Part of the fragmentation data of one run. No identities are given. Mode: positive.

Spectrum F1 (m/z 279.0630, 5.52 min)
<mass>107.094 173.052 201.046 202.045 202.053</mass>
<I>1 4 100 4 11</I>

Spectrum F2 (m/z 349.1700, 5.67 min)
<mass>119.083 121.068 165.024 179.999 186.088 188.881 207.069 208.864 235.000 249.072 249.146 250.101 250.156 261.919 263.113 291.117 291.154 332.191</mass>
<I>54 59 100 51 54 54 54 87 54 62 64 59 59 62 62 62 95 62</I>

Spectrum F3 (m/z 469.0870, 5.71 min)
<mass>121.036 149.027 193.051 237.077 238.088 252.072 259.064 332.149 340.023 350.959 366.135 373.017 375.858 380.131 383.121 393.111 413.292 428.291</mass>
<I>5 13 31 100 5 4 12 4 4 4 4 5 5 11 5 7 5 6</I>

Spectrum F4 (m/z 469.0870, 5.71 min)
<mass>80.950 149.030 157.102 193.045 193.055 194.056 237.076 238.078 238.096 239.128 242.017 246.947 269.051 271.082 289.858 355.794 366.752 451.186</mass>
<I>10 16 4 13 20 4 100 6 5 5 5 5 6 4 4 8 4 4</I>

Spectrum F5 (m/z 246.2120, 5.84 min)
<mass>70.066 85.103 88.077 102.092 106.086 118.919 124.088 124.098 135.091 145.013 148.085 178.098 202.212 202.220 205.191 228.234 228.248 229.232</mass>
<I>40 7 100 65 57 6 42 16 7 7 12 6 11 20 9 90 11 8</I>

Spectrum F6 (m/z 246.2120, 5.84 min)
<mass>57.070 70.064 70.068 85.106 85.111 88.075 88.083 89.077 102.091 106.088 107.091 124.088 184.205 202.214 228.231 228.243 229.237 229.251</mass>
<I>7 41 25 8 11 100 49 16 96 66 9 22 10 16 100 31 9 8</I>

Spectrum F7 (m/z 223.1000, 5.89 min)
<mass>55.053 92.969 95.065 95.972 96.933 96.942 97.972 100.932 115.050 120.048 123.974 125.098 126.954 137.962 140.961 141.957 178.086 209.129</mass>
<I>5 5 7 5 10 20 100 9 6 5 13 6 5 13 11 7 6 5</I>

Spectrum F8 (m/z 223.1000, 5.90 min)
<mass>55.932 56.944 66.983 91.051 96.938 97.967 97.974 100.937 117.057 121.031 131.098 137.964 138.969 140.961 141.935 141.959 164.145 175.037</mass>
<I>6 6 9 14 8 81 100 12 6 9 6 14 6 48 6 7 7 8</I>

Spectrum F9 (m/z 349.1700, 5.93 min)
<mass>118.070 121.000 153.957 182.902 193.972 208.115 232.985 237.106 247.049 249.114 250.910 252.105 263.102 263.137 266.988 308.990 331.191 331.206</mass>
<I>37 26 26 25 24 31 25 25 28 30 28 31 26 70 34 79 100 25</I>

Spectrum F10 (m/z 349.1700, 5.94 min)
<mass>95.050 100.985 105.069 167.962 188.046 189.087 192.044 220.887 229.106 232.021 249.114 253.137 268.082 273.847 291.157 292.164 332.182 333.085</mass>
<I>31 35 29 28 41 69 65 43 32 35 100 57 31 32 59 29 44 35</I>

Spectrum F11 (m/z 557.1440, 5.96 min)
<mass>132.960 245.025 268.172 277.075 279.336 287.100 302.798 340.190 373.046 425.917 426.993 458.107 477.018 481.150 495.095 498.907 503.253 513.239</mass>
<I>36 31 100 31 48 28 56 33 44 33 63 34 31 30 30 31 38 39</I>

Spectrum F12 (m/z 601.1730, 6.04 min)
<mass>112.116 165.057 239.119 247.051 299.016 328.745 374.065 379.272 391.028 475.180 477.209 487.188 518.757 527.129 541.068 541.272 583.153 583.272</mass>
<I>58 42 42 40 36 49 44 36 58 36 36 36 47 49 44 55 100 40</I>

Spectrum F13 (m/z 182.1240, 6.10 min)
<mass>56.948 68.050 69.072 72.086 77.036 81.072 93.066 95.062 96.082 97.969 98.962 99.934 100.929 100.934 100.957 114.092 115.090 150.043</mass>
<I>7 6 12 9 6 5 7 8 18 57 11 7 5 10 23 100 5 9</I>

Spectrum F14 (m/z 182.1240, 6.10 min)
<mass>56.942 56.946 59.049 71.053 79.056 93.073 96.078 96.084 96.972 96.981 97.967 97.974 98.968 100.937 100.960 105.073 114.093 140.058</mass>
<I>6 5 4 3 23 6 8 5 4 4 18 9 5 6 12 3 100 4</I>

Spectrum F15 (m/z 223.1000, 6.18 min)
<mass>78.952 91.051 96.937 96.975 97.947 97.966 97.972 100.929 116.064 119.006 120.958 137.955 137.965 140.966 141.962 145.090 156.897 177.048</mass>
<I>5 6 22 5 16 32 100 7 6 5 7 6 25 14 17 9 8 8</I>

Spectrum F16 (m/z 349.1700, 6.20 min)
<mass>69.066 79.063 139.027 165.096 175.072 190.872 193.096 204.977 231.058 235.127 263.163 263.186 264.158 291.174 307.124 309.130 331.173 331.191</mass>
<I>24 39 39 28 24 33 27 64 35 39 33 56 32 100 35 37 27 27</I>

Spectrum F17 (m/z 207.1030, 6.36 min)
<mass>84.960 93.034 107.001 121.026 121.037 138.965 148.085 148.094 149.025</mass>
<I>100 1 2 11 2 3 1 2 28</I>

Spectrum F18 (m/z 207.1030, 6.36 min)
<mass>65.037 84.960 93.031 93.035 97.074 103.019 121.030 124.075 124.996 145.064 148.086 149.024 165.119 189.141 191.085 193.096</mass>
<I>2 100 2 3 1 2 28 1 1 1 1 29 2 1 1 1</I>

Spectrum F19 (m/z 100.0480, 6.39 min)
<mass>58.029 58.034 59.033 69.037</mass>
<I>15 100 16 41</I>

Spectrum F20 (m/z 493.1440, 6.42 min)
<mass>125.038 130.046 207.066 229.048 229.064 229.078 233.048 241.948 265.108 266.104 296.153 318.055 321.834 342.679 393.942 409.289 429.067 435.142</mass>
<I>6 7 37 14 15 8 7 9 100 19 7 7 7 9 7 7 9 9</I>

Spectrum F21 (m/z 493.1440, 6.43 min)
<mass>135.089 155.068 161.005 221.104 229.054 265.102 266.105 266.119 329.007 339.017 379.077 393.782 398.857 399.036 435.126 448.235 475.217 475.319</mass>
<I>11 11 18 14 24 100 10 27 12 12 11 14 15 10 11 12 18 13</I>

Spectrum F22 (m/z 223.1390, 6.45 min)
<mass>57.036 79.057 89.043 93.072 97.969 98.947 99.932 99.940 100.933 111.019 122.951 123.038 136.090 137.969 139.006 141.959 151.144 198.044</mass>
<I>7 8 10 9 100 12 11 8 20 9 11 22 8 23 7 11 7 7</I>

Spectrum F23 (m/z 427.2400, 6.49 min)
<mass>118.085 158.053 171.005 209.087 226.031 226.932 253.117 281.817 288.931 309.168 311.251 318.218 332.083 353.077 368.899 409.262 410.172 416.226</mass>
<I>26 24 43 39 27 24 30 27 31 30 27 35 36 32 27 100 41 50</I>

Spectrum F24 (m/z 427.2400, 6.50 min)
<mass>100.119 114.093 153.966 206.044 228.124 233.120 236.995 279.172 309.164 310.042 310.929 337.110 338.214 348.876 353.238 382.020 409.254</mass>
<I>45 51 39 35 49 100 37 55 35 65 35 43 51 43 35 37 39</I>

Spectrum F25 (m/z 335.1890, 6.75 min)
<mass>138.949 147.093 152.023 161.121 168.997 171.044 194.019 199.138 211.101 212.843 224.150 235.148 248.839 249.137 277.178 277.187 317.202 317.982</mass>
<I>43 64 45 36 36 43 47 34 47 36 34 57 43 36 38 54 100 41</I>

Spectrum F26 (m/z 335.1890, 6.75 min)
<mass>109.103 135.988 155.995 157.994 163.053 163.070 165.081 197.962 235.136 249.891 259.121 275.195 278.180 287.078 304.231 317.216 318.207 318.228</mass>
<I>34 38 53 55 31 31 31 38 33 100 33 41 64 33 50 36 33 77</I>

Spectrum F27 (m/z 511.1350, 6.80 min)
<mass>149.022 151.083 207.066 235.078 265.103 265.113 287.079 287.100 288.113 299.002 345.054 399.251 420.923 425.069 428.748 429.235 453.110 493.187</mass>
<I>22 11 43 10 100 82 37 26 19 14 16 12 11 11 13 12 14 12</I>

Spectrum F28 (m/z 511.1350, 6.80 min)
<mass>149.015 149.027 189.055 207.065 208.069 217.042 265.059 265.109 266.113 287.084 305.100 366.987 393.766 409.934 411.292 445.218 470.943 503.735</mass>
<I>15 24 16 87 17 9 8 100 14 15 11 8 9 12 13 11 15 11</I>

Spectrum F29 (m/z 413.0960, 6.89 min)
<mass>93.038 121.026 149.025 189.056 190.050 207.064 207.074 247.094 294.847 297.043 297.232 298.049 355.083 355.099 356.088 358.213 395.129 395.181</mass>
<I>6 3 46 23 2 11 2 6 2 100 2 5 17 5 4 2 2 3</I>

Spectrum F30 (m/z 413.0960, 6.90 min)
<mass>133.109 149.022 149.032 150.030 189.052 189.061 189.070 207.065 208.076 281.131 281.146 297.039 298.038 298.060 313.103 355.067 355.089 395.789</mass>
<I>8 56 11 9 31 31 10 20 10 6 5 100 11 5 8 6 51 5</I>

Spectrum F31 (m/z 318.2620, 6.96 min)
<mass>102.013 102.085 102.092 124.082 133.026 146.011 158.057 175.068 212.236 219.161 235.077 237.135 237.863 256.236 256.262 256.283 257.274 300.296</mass>
<I>8 6 16 5 5 6 5 5 5 9 5 14 5 8 100 5 19 21</I>

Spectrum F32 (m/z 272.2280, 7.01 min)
<mass>68.999 85.102 86.062 88.072 100.074 100.085 103.064 104.072 118.086 123.017 147.984 170.106 172.889 185.113 191.087 226.226 254.252 255.251</mass>
<I>8 5 5 6 34 28 5 5 12 5 5 7 5 7 5 8 100 33</I>

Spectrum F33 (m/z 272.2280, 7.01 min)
<mass>67.051 81.070 100.075 104.070 118.084 118.091 119.096 130.000 137.889 137.961 147.934 171.034 172.114 175.114 185.912 230.147 254.249 255.256</mass>
<I>2 4 19 2 8 8 6 2 2 2 5 2 2 2 2 4 100 11</I>

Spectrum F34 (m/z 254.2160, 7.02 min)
<mass>67.053 85.063 86.061 95.086 95.094 100.076 107.051 109.073 111.047 123.054 125.033 127.052 133.087 153.062 171.079 172.028 186.103 192.094</mass>
<I>5 7 11 6 7 100 5 6 9 6 7 11 5 5 8 6 5 6</I>

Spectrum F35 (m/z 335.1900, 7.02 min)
<mass>69.073 104.021 145.049 153.056 174.065 177.020 207.030 222.118 225.056 235.163 249.120 249.152 253.106 272.736 277.191 277.227 278.182 335.191</mass>
<I>49 59 41 42 36 36 36 80 42 68 47 36 100 52 36 39 52 37</I>

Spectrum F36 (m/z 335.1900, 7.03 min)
<mass>91.050 153.020 153.036 157.100 161.129 194.132 196.069 205.820 218.998 223.109 224.951 235.164 249.129 253.106 277.154 277.180 278.174 317.215</mass>
<I>18 15 33 15 16 17 37 40 24 19 15 20 15 100 19 48 15 68</I>

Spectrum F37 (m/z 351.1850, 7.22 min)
<mass>135.045 150.059 179.077 193.085 207.100 220.103 233.109 233.151 247.084 247.146 249.155 263.132 263.156 277.143 291.156 293.179 305.171 333.201</mass>
<I>16 20 29 17 18 18 15 20 16 18 23 27 29 100 30 15 43 28</I>

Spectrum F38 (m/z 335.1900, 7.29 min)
<mass>91.056 137.051 165.109 209.167 218.986 233.167 235.096 235.133 235.154 237.053 241.172 254.019 272.919 277.115 295.132 317.211 317.226 333.156</mass>
<I>35 36 29 29 29 29 26 100 29 26 26 43 28 59 61 30 41 33</I>

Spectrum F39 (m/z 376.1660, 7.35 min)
<mass>97.954 178.032 181.044 214.084 215.094 216.085 216.092 216.102 217.081 245.118 249.110 253.881 259.802 264.063 264.079 265.074 289.122 335.163</mass>
<I>5 7 5 9 100 5 13 14 6 7 5 6 8 13 25 5 6 5</I>

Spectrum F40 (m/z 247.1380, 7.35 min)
<mass>91.054 107.056 107.064 116.070 124.086 125.090 126.140 127.915 148.085 148.090 149.061 150.099 162.015 165.023 165.126 172.071 172.117 203.162</mass>
<I>4 5 23 11 100 13 4 9 4 5 5 5 4 7 6 5 6 6</I>

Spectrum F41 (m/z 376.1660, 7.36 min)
<mass>96.926 109.109 125.995 179.109 214.085 214.790 215.092 215.106 216.088 216.101 224.033 229.881 263.067 265.075 274.906 337.167 358.244 359.234</mass>
<I>5 8 4 9 9 5 100 22 16 19 6 7 4 7 4 4 6 8</I>

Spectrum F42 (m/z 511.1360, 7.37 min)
<mass>149.019 178.085 207.064 259.058 265.098 265.108 265.118 272.975 276.983 294.986 311.180 320.965 328.135 350.024 359.960 389.100 408.158 454.114</mass>
<I>67 21 38 29 58 38 35 25 19 19 52 19 27 37 25 23 100 22</I>

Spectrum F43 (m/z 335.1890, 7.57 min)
<mass>103.049 151.072 181.083 193.101 207.118 221.116 221.923 232.030 235.168 241.166 252.838 277.118 277.172 278.149 291.122 291.167 317.213 318.225</mass>
<I>36 43 38 45 41 46 41 48 38 39 45 41 75 52 87 36 100 63</I>

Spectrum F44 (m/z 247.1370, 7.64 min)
<mass>81.030 93.075 105.064 107.064 109.102 118.071 121.009 124.083 124.094 127.048 146.104 146.934 148.078 165.073 166.077 175.920 191.017 191.872</mass>
<I>6 5 6 7 8 8 10 100 52 10 7 7 14 6 6 9 8 8</I>

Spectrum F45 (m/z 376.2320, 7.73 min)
<mass>126.061 209.129 210.121 218.130 228.125 253.105 264.081 274.198 275.181 276.181 292.206 293.186 293.201 293.219 294.202 302.188 303.197 358.259</mass>
<I>4 34 5 4 4 5 4 4 7 7 53 26 9 5 6 100 14 3</I>

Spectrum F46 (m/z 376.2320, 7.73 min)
<mass>126.054 191.119 209.128 209.141 210.113 210.131 218.128 218.140 275.187 292.206 293.188 294.184 294.194 295.156 302.187 302.198 303.194 358.248</mass>
<I>4 3 29 8 7 4 5 4 11 51 54 5 4 4 100 36 28 13</I>

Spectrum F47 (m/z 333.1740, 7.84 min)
<mass>93.071 109.103 116.993 119.002 149.025 168.136 205.980 210.910 235.104 251.153 265.116 293.163 303.060</mass>
<I>16 14 16 27 17 14 15 26 26 14 100 16 22</I>

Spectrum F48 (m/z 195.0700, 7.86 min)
<mass>77.040 78.045 81.020 81.076 93.029 93.034 93.041 95.050 95.081 96.083 121.029 122.034 136.046 139.035 139.043 151.043 167.077 175.047</mass>
<I>36 4 3 5 4 5 9 100 3 8 84 10 6 4 5 4 3 3</I>

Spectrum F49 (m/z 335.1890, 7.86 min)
<mass>95.052 124.085 128.980 150.059 177.046 179.108 180.065 193.088 195.011 209.129 224.122 235.171 249.148 253.031 277.180 285.118 317.210 317.232</mass>
<I>80 48 39 48 39 38 38 59 43 36 46 66 38 39 86 50 43 100</I>

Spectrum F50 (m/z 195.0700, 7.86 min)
<mass>72.938 77.036 77.041 91.050 93.032 93.040 94.036 95.049 95.057 96.056 109.070 121.028 121.037 122.029 139.035 149.060 149.067 167.072</mass>
<I>4 14 34 4 5 25 4 100 18 8 5 71 14 3 8 14 6 6</I>

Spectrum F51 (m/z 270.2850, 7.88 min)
<mass>71.087 115.966 125.035 144.173 168.098 175.141 178.985 194.090 223.849 225.107 228.202 230.140</mass>
<I>56 74 67 100 67 77 51 51 67 59 46 46</I>

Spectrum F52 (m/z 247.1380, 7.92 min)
<mass>83.059 107.065 108.088 118.949 121.035 121.098 124.083 124.090 125.084 131.083 141.067 141.994 149.124 150.965 166.115 231.150</mass>
<I>5 13 5 5 11 7 29 100 5 5 5 6 16 6 9 9</I>

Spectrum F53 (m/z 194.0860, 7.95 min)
<mass>77.040 95.051 96.985 107.042 107.051 107.087 108.051 109.065 111.904 121.039 121.100 134.064 135.042 135.083 135.090 135.103 136.052 150.067</mass>
<I>21 19 8 7 33 10 7 7 18 7 13 8 100 14 7 7 8 8</I>

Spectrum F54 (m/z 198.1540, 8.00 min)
<mass>69.034 72.984 79.054 81.066 81.075 86.060 86.066 87.067 91.050 93.067 99.050 105.068 114.092 116.970 116.976 133.065 156.135 171.094</mass>
<I>9 3 5 6 15 100 39 7 3 4 6 4 10 3 14 5 3 6</I>

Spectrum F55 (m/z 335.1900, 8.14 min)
<mass>107.966 121.068 136.022 177.924 179.073 181.023 200.017 207.093 209.118 214.923 221.159 223.101 235.132 264.168 277.183 292.216 317.206 317.230</mass>
<I>26 100 40 29 97 43 29 29 26 81 56 40 46 93 29 30 87 53</I>

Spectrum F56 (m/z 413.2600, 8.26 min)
<mass>100.107 139.997 143.053 183.115 189.059 192.844 211.070 211.092 233.082 249.063 297.038 330.846 332.845 332.861 343.980 372.167 373.246 398.217</mass>
<I>38 34 36 38 68 100 38 38 34 34 34 38 38 38 36 36 92 38</I>

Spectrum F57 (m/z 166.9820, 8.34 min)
<mass>84.954 84.960 85.940 85.958 93.038 100.026 108.069 113.913 122.067 139.050</mass>
<I>21 100 6 6 15 6 9 5 5 5</I>

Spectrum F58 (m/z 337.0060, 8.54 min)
<mass>80.026 93.034 149.093 151.073 179.098 193.123 205.119 221.114 221.149 235.143 249.152 256.136 263.161 263.172 277.176 278.185 291.200 319.231</mass>
<I>14 13 14 18 14 10 13 20 12 14 15 15 34 18 55 11 100 14</I>

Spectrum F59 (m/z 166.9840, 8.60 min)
<mass>68.934 79.051 79.056 84.939 84.957 84.962 84.969 84.993 92.058 121.037 125.045 125.968 138.084</mass>
<I>4 5 4 5 24 100 28 4 4 16 4 4 6</I>

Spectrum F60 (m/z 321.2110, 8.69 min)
<mass>136.990 146.019 146.098 179.061 191.121 193.058 209.090 219.200 234.981 238.061 238.069 239.093 281.136 282.141 303.156 304.145 304.228 304.990</mass>
<I>49 44 49 44 59 44 73 44 44 44 44 54 56 80 100 68 71 44</I>

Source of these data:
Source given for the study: cover crops
Preparation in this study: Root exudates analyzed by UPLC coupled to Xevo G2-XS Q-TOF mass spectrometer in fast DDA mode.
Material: root exudate
Data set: CoverCrop RootExudates LCMS/MS DDA
Keywords: cover crops
